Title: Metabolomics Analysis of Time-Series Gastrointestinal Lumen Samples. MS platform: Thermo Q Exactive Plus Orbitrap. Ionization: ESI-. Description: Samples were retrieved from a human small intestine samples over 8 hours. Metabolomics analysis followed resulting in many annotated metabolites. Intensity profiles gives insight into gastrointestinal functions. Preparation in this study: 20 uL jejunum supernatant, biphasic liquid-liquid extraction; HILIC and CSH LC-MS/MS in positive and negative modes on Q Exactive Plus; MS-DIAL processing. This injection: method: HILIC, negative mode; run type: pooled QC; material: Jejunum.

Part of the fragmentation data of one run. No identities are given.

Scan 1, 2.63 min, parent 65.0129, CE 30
(64.005; 2)
(64.944; 1)
(65.013; 100)
(65.440; 1)

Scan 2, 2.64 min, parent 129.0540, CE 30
(53.432; 67)
(93.957; 73)
(96.762; 100)

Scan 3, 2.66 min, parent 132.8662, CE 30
(50.430; 1)
(53.598; 1)
(132.866; 100)

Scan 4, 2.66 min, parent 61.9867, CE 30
(61.987; 100)

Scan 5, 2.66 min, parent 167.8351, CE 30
(132.866; 100)
(167.835; 19)

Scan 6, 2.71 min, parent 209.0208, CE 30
(70.929; 70)
(86.976; 71)
(137.059; 100)

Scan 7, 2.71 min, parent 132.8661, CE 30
(94.048; 1)
(132.866; 100)

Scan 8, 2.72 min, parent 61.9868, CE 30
(61.987; 100)

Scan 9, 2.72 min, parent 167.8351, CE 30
(132.866; 100)
(167.835; 20)

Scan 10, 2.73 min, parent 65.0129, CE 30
(64.005; 2)
(65.013; 100)

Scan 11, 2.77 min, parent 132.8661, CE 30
(73.027; 1)
(132.866; 100)

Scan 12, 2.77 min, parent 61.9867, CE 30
(61.987; 100)
